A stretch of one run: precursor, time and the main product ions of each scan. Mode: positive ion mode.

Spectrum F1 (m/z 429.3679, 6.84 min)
81.037 12
95.057 7
97.032 7
107.057 7
131.063 7
135.053 7
139.052 7
139.088 18
149.072 7
151.049 6
163.092 13
165.069 100
166.073 22
167.053 6
177.070 22
177.106 9
189.109 8
191.087 24
203.108 10
205.102 16
219.120 11
229.145 7
243.161 6
247.156 8
367.214 10
427.224 7
427.309 7
429.373 12

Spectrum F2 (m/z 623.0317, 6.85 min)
287.935 4
289.932 5
291.927 4
331.944 10
351.952 8
353.948 5
393.964 19
395.960 5
413.971 12
415.968 10
455.983 17
457.979 6
475.989 19
477.986 35
478.982 5
540.004 86
541.007 9
558.015 26
559.019 3
623.032 100

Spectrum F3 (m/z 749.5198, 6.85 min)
116.025 1
121.073 1
185.024 1
191.087 1
229.957 2
237.206 1
243.071 1
311.247 3
312.250 1
408.176 1
473.305 2
493.288 1
495.290 28
496.292 6
497.301 2
627.603 1
655.468 1
656.481 1
715.490 1
716.493 1
746.515 1
746.619 1
746.680 7
747.507 9
747.596 1
747.684 3
749.520 100

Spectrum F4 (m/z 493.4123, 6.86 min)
95.060 3
100.048 22
116.027 3
137.036 4
168.059 19
187.018 4
209.063 3
224.130 4
237.098 4
250.146 9
251.145 3
280.190 4
308.190 40
309.195 18
321.237 14
322.241 14
323.245 3
336.257 5
381.282 16
382.288 5
392.323 16
393.332 3
420.320 100
421.323 32
422.325 3
433.292 3
491.329 6
493.411 85

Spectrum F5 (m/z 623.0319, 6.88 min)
125.966 4
269.924 4
287.935 4
289.931 8
290.915 4
291.928 4
329.947 4
331.944 12
333.939 4
351.951 8
353.949 4
373.957 4
393.965 23
395.960 5
413.971 14
415.966 13
455.983 20
457.980 7
475.990 21
477.986 37
540.004 94
541.007 10
558.015 32
623.032 100

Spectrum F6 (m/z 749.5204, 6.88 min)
237.205 1
243.069 1
311.248 4
312.249 1
473.308 1
495.290 25
496.294 7
497.299 1
627.607 1
655.467 1
746.518 1
746.687 3
747.512 1
747.687 2
749.520 100

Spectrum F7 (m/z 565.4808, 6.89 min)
69.036 4
81.038 2
83.054 4
93.039 4
95.056 6
97.072 8
107.058 3
109.074 3
111.053 4
121.075 11
123.090 6
135.091 6
137.107 4
149.109 7
163.125 3
219.193 8
237.063 23
237.206 7
238.063 7
311.247 100
312.250 19
355.272 2
397.290 5
473.425 2
547.468 22
548.472 9
565.477 7

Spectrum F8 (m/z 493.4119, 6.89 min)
100.047 30
101.044 4
123.015 5
168.059 12
169.063 3
182.078 4
187.018 15
197.059 4
224.127 3
237.097 5
250.148 3
251.112 4
265.131 4
308.190 48
309.189 8
321.233 5
322.244 17
323.242 5
336.260 11
381.282 6
392.322 13
393.322 4
420.320 83
421.324 31
422.322 6
453.328 5
491.321 6
493.412 100

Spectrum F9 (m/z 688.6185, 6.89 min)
95.056 2
109.074 1
116.081 2
155.029 3
169.043 2
173.131 1
217.104 1
225.113 2
330.306 2
352.267 1
353.240 2
406.317 2
422.352 2
599.578 4
600.533 3
600.580 1
618.536 2
619.542 2
620.530 1
685.440 7
685.488 5
685.570 2
685.657 6
686.451 4
686.489 4
686.581 3
686.672 7
688.620 100

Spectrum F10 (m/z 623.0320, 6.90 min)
269.923 4
289.931 5
290.915 5
291.927 4
331.944 11
351.951 8
353.947 4
393.964 19
395.959 4
413.972 12
415.967 13
455.983 18
457.979 6
475.990 18
477.986 33
478.983 4
540.004 92
541.006 10
558.016 26
623.032 100

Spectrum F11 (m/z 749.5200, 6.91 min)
127.012 1
237.205 1
311.247 4
312.252 1
473.307 2
495.290 24
496.293 6
497.298 1
715.492 1
746.682 2
747.515 1
747.686 2
749.520 100

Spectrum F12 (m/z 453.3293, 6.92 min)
187.018 100
188.020 13
191.087 7
197.065 3
203.084 3
205.029 6
223.080 3
393.214 3
451.232 3
453.326 11

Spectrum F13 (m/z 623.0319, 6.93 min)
269.925 4
289.932 6
290.916 4
291.927 4
331.945 11
333.940 5
351.952 9
353.948 5
393.964 20
413.971 15
415.966 14
455.983 17
457.979 6
475.990 22
477.985 35
540.005 88
541.007 11
558.015 30
623.032 100

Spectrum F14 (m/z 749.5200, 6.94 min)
127.013 1
237.204 1
311.248 3
312.250 1
313.252 1
473.306 1
495.290 22
496.293 7
497.289 1
626.666 1
655.479 1
715.500 1
746.567 1
746.682 4
747.527 2
747.684 2
749.520 100

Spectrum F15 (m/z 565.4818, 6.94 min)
83.053 6
93.039 4
95.056 9
97.071 4
109.073 4
121.075 8
123.090 5
133.076 3
135.092 10
137.110 6
139.088 3
149.109 10
163.127 4
219.194 6
220.198 3
237.064 31
237.205 12
238.066 7
239.070 4
299.057 3
311.248 100
312.250 25
313.257 3
355.277 5
397.288 9
547.468 20
548.473 7
565.480 8

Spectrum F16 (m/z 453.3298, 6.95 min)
72.013 4
137.033 5
163.050 4
187.017 100
188.021 7
193.100 4
205.028 5
223.082 4
237.096 5
263.110 4
451.175 4
451.225 6
453.326 8

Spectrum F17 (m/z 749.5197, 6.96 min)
127.012 1
145.029 1
237.207 2
311.249 3
312.251 2
313.256 1
473.307 1
495.290 26
496.294 8
497.296 1
647.429 1
715.492 1
746.534 1
746.686 3
746.749 1
747.520 1
747.603 1
747.689 3
749.519 100

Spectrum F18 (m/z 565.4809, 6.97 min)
81.038 4
83.054 5
95.055 6
97.072 9
107.057 2
109.073 5
111.052 3
121.074 8
135.093 11
137.108 5
149.113 2
163.128 3
191.087 2
219.195 7
237.066 10
237.206 11
238.064 3
238.211 2
311.248 100
312.250 18
313.257 3
397.286 5
473.436 3
509.361 3
547.470 18
548.475 8
563.370 3
565.481 8

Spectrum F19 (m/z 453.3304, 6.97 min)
123.091 4
137.034 2
187.017 100
188.020 6
189.071 2
191.088 5
205.032 8
221.097 2
223.077 4
384.259 2
451.209 2
451.262 4
451.378 5
453.327 9

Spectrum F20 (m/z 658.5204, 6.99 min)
180.064 7
292.196 25
364.255 11
388.259 9
402.237 19
403.244 6
404.324 20
430.344 19
431.343 10
476.386 54
477.389 15
500.388 25
501.392 15
514.366 76
515.370 29
516.370 7
554.440 6
568.451 13
586.424 18
587.429 6
626.492 81
627.498 38
628.500 8
655.564 5
655.664 16
656.492 6
656.643 13
658.520 100

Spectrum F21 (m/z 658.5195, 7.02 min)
133.073 6
180.059 5
292.195 19
293.194 9
294.208 6
364.256 16
388.259 12
402.238 25
403.238 6
404.325 19
405.330 7
430.343 18
431.342 8
476.385 54
477.389 17
500.386 27
501.389 15
514.365 65
515.369 31
554.440 7
568.448 12
586.423 17
626.492 80
627.497 28
655.542 8
655.658 18
656.640 15
658.520 100

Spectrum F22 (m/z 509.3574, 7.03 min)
87.992 7
100.047 8
105.041 6
116.026 14
151.051 6
161.072 5
161.111 4
179.048 4
181.063 4
191.089 9
191.161 7
209.058 6
231.126 10
237.097 6
247.131 18
250.129 10
252.086 5
256.252 5
264.251 6
293.125 5
324.168 7
363.247 5
436.294 25
437.297 7
507.235 5
507.325 8
507.393 23
509.356 100

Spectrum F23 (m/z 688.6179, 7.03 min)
223.047 30
224.047 7
225.027 22
226.026 4
266.986 6
281.039 12
284.999 13
285.998 5
297.072 6
299.051 42
300.051 13
301.048 7
355.061 54
356.063 19
357.059 6
359.022 13
371.092 11
372.093 5
429.085 8
430.084 5
599.571 6
618.535 4
685.447 10
685.666 9
686.438 5
686.496 4
686.671 10
688.619 100

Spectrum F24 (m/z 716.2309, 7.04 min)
167.035 11
223.048 19
225.027 18
237.064 86
238.067 20
239.064 9
281.038 17
284.998 32
285.997 9
297.070 9
299.050 42
300.052 13
341.010 16
355.062 100
356.063 40
357.059 23
359.020 59
360.020 18
361.021 12
371.093 30
372.094 9
429.084 33
430.082 15
431.085 8
445.114 9
712.696 16
713.700 17
714.714 15

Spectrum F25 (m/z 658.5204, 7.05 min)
292.193 22
364.256 19
388.259 15
402.235 17
403.238 10
404.324 12
405.329 9
430.344 24
431.344 11
443.350 6
476.385 66
477.387 26
478.391 7
500.386 30
501.390 18
514.365 85
515.369 36
568.451 17
586.423 7
626.493 92
627.498 37
628.504 15
655.537 15
655.660 23
656.459 7
656.540 10
656.639 15
658.522 100

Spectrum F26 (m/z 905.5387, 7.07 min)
567.215 55
568.219 19
569.213 19
570.216 6
626.230 33
627.237 100
628.238 44
629.236 37
630.238 11
905.540 72

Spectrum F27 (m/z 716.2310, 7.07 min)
73.013 9
149.022 9
167.035 8
223.047 19
225.026 14
237.064 90
238.065 17
239.065 9
266.985 10
281.039 10
284.997 32
299.051 41
300.051 13
341.008 15
355.061 100
356.062 39
357.060 22
359.021 59
360.021 18
361.017 10
371.093 24
372.093 10
429.083 31
430.085 12
431.083 10
445.114 8
713.700 8
714.710 8

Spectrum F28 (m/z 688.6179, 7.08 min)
223.048 26
224.049 6
225.028 17
226.029 4
281.039 8
284.999 10
297.074 5
299.051 33
300.052 10
301.050 4
355.062 41
356.062 18
357.058 10
359.018 8
360.020 4
371.095 5
372.090 4
373.085 3
429.084 7
430.082 3
599.577 7
685.435 6
685.479 4
685.576 4
685.672 7
686.542 4
686.674 9
688.620 100

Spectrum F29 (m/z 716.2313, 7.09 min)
73.013 8
167.034 8
223.047 22
225.028 15
237.064 86
238.065 18
239.064 8
266.986 7
281.038 12
284.998 28
285.999 8
297.071 7
299.051 41
300.051 12
341.008 15
355.062 100
356.063 34
357.060 20
359.021 54
360.022 18
361.018 12
371.093 25
372.093 8
373.081 7
429.084 31
430.085 14
431.081 8
445.114 7

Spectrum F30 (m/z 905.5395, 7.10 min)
567.215 58
568.218 21
569.213 21
570.216 6
626.229 33
627.237 100
628.238 47
629.235 39
630.240 10
905.539 83

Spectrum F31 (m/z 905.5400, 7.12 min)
567.215 56
568.217 21
569.213 20
570.214 6
591.260 2
626.230 34
627.237 100
628.238 47
629.236 34
630.239 10
905.539 80

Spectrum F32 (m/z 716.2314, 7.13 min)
167.035 9
223.048 17
225.028 12
237.064 86
238.065 16
239.065 10
281.040 11
284.998 27
285.999 7
297.071 8
299.051 39
300.051 10
301.050 7
341.010 13
355.061 100
356.062 32
357.060 18
359.020 48
360.021 17
361.020 12
371.093 24
372.094 10
373.087 7
429.084 30
430.084 12
431.081 7
445.113 7
659.501 9

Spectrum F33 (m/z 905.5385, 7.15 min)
567.215 56
568.219 19
569.214 21
570.215 6
626.229 34
627.237 100
628.237 41
629.235 34
630.239 11
905.539 74

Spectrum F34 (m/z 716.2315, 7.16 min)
167.034 19
223.051 19
225.025 20
237.063 69
238.064 26
284.997 44
287.149 28
299.051 64
342.006 17
355.062 100
356.062 39
357.061 21
359.022 57
360.024 19
361.016 22
371.093 31
429.087 33
430.086 17
431.326 18
497.275 46
641.489 67
642.487 17
657.492 29
659.501 99
660.502 34
712.696 50
713.701 58
714.710 45

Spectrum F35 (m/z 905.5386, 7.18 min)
567.215 55
568.217 19
569.214 20
570.214 6
591.260 2
626.229 36
627.236 100
628.238 46
629.236 40
630.240 12
905.539 80

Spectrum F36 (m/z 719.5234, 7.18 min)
105.043 15
219.083 17
221.099 20
227.126 26
237.063 22
283.251 30
284.995 18
287.149 58
289.164 39
290.168 17
355.063 28
356.064 17
425.296 16
493.368 16
497.276 100
498.283 43
641.492 54
642.497 28
657.488 30
658.490 23
659.503 99
660.503 57
716.575 25
716.697 17
717.425 23
717.502 45
717.577 17
719.523 75

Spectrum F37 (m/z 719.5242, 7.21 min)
104.033 16
105.041 21
123.015 16
151.052 15
177.070 13
219.084 32
221.098 22
237.063 22
283.251 32
355.057 15
356.063 12
359.019 12
406.239 23
493.363 11
497.276 100
498.281 45
641.494 21
642.490 11
657.487 42
658.487 17
659.501 71
660.505 28
716.575 26
716.684 12
717.430 23
717.508 44
717.637 16
719.523 55

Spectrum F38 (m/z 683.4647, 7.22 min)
101.042 2
123.091 2
149.072 2
151.055 2
161.109 2
191.082 2
213.111 2
271.151 3
296.319 2
297.264 3
311.282 10
312.285 2
322.299 2
398.355 3
402.369 2
522.391 2
599.574 4
600.526 2
600.582 2
680.503 3
680.562 4
680.619 2
680.687 2
681.350 3
681.450 4
681.525 5
681.586 3
683.465 100

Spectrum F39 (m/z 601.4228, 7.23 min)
81.037 1
107.059 1
109.074 1
121.076 1
123.015 2
147.094 1
165.107 1
181.062 1
191.089 1
195.080 1
207.118 1
209.058 1
255.216 1
289.202 1
374.257 2
499.426 1
598.483 1
598.538 1
598.627 6
599.445 2
599.537 6
599.593 3
599.624 3
601.422 100

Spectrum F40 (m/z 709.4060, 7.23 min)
186.990 1
287.073 2
298.122 2
311.284 2
327.170 1
348.262 1
408.242 2
409.255 4
419.347 3
422.266 1
440.224 2
441.244 4
445.308 2
476.310 6
544.374 7
545.382 3
551.349 1
585.558 2
625.659 2
627.606 2
706.152 2
706.533 2
706.649 3
707.166 3
707.364 2
707.489 2
707.686 8
709.407 100

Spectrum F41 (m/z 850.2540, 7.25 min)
167.034 7
223.047 18
224.046 4
225.027 4
266.985 4
281.039 10
284.998 15
286.001 6
297.072 7
299.051 40
300.054 10
301.049 4
341.012 9
355.061 100
356.063 35
357.060 20
358.058 4
359.021 29
360.022 10
361.015 4
371.092 33
372.095 12
373.088 9
429.081 20
430.088 9
431.082 5
445.117 10
503.104 5

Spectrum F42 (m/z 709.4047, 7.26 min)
177.069 2
298.130 3
311.278 2
319.134 3
326.164 2
340.181 3
352.218 2
408.245 2
409.257 5
411.270 2
419.352 2
420.348 2
441.231 2
442.252 2
445.313 2
476.312 4
477.309 2
543.438 2
544.375 9
545.377 4
705.635 3
706.549 4
706.626 3
706.676 3
707.159 2
707.520 3
707.680 6
709.405 100

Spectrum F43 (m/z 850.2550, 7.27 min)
223.048 20
224.049 6
225.027 6
281.038 8
284.998 13
297.071 11
298.070 5
299.051 30
300.050 11
301.053 7
341.011 12
355.062 100
356.063 25
357.059 17
358.058 5
359.021 37
360.021 10
361.016 7
371.093 35
372.095 11
373.081 6
429.083 24
430.084 7
431.080 8
445.114 8
446.115 4
503.107 4
847.568 4

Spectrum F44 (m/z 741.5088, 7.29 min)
243.119 10
271.157 5
453.334 5
461.298 5
462.291 5
557.388 5
559.376 21
560.378 5
571.370 5
601.433 7
641.454 7
642.484 6
653.435 5
683.465 6
709.485 45
710.489 20
711.489 7
723.497 32
724.498 18
725.509 9
726.509 6
738.587 8
738.787 13
739.493 20
739.583 5
739.714 8
739.784 6
741.507 100

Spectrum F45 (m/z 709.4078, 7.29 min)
100.046 2
151.052 2
221.103 2
237.095 2
298.130 2
311.285 2
319.129 2
340.189 1
409.252 5
422.263 3
441.224 1
445.306 3
476.311 4
477.311 2
544.372 6
545.382 3
546.375 1
586.557 2
627.607 1
706.537 3
706.591 3
706.648 4
707.170 2
707.354 2
707.452 2
707.549 3
707.682 6
709.407 100

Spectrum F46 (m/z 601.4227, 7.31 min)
105.041 2
116.026 2
150.018 2
151.050 2
153.102 2
161.110 2
177.073 2
191.086 5
193.063 2
197.093 1
223.078 2
269.121 1
374.259 2
413.306 1
598.457 2
598.622 6
599.478 3
599.539 12
599.632 6
601.423 100

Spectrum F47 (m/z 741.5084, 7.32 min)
476.330 6
557.392 4
559.376 17
560.380 8
571.374 6
589.381 5
601.423 5
641.423 9
641.488 5
642.487 5
683.473 8
684.467 5
709.484 49
710.488 22
711.484 7
723.497 27
724.493 17
725.493 6
725.523 6
738.624 4
738.667 5
738.710 5
738.786 12
739.245 7
739.496 13
739.717 6
739.800 11
741.509 100

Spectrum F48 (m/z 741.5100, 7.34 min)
209.061 7
275.145 5
311.246 6
557.401 5
571.369 6
575.414 7
585.389 5
641.414 18
641.484 7
642.418 7
643.424 5
653.450 9
665.456 4
683.464 6
709.476 23
710.488 17
723.498 32
724.501 17
725.507 6
738.588 6
738.711 9
738.782 10
739.249 17
739.487 19
739.606 6
739.688 6
739.803 7
741.506 100

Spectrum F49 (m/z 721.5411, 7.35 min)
104.033 22
105.042 35
191.089 12
221.098 14
277.167 9
289.166 38
290.167 14
313.203 9
357.230 17
425.298 28
426.299 9
493.360 25
561.427 14
600.532 14
651.380 9
663.454 10
685.441 16
703.528 44
704.530 20
705.542 9
718.505 21
718.561 17
718.651 47
719.458 15
719.523 43
719.609 59
719.657 40
721.536 100

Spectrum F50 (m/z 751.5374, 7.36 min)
123.016 1
127.013 1
149.074 1
173.075 2
181.066 2
193.103 2
203.124 2
209.059 1
235.117 2
313.265 1
453.342 2
495.290 10
496.294 4
497.306 8
498.328 1
627.610 2
717.515 2
718.517 2
747.691 1
748.557 2
748.694 4
749.449 2
749.498 3
749.537 4
749.704 4
751.536 100

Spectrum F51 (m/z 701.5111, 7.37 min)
101.041 5
123.015 3
179.091 3
191.089 5
201.145 3
205.105 4
237.066 9
299.057 3
311.280 6
312.286 5
355.061 7
429.083 4
602.425 3
613.601 7
614.605 4
641.490 64
642.495 35
643.506 11
644.501 4
655.472 13
656.476 6
683.566 3
698.683 38
699.444 3
699.504 10
699.591 6
699.687 18
701.511 100

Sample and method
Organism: Lyngbya sp.
MS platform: impact HD
Sample: material: cyanobacterial biomass; setting: Papua New Guinea; latitude and longitude as deposited: 4.27 S, 152.34 E; shrimp association: shrimp; extract: dichloromethane-methanol (2:1)
Dataset: Moorena bouillonii extracts
Tags: Cyanobacterium, Moorena bouillonii
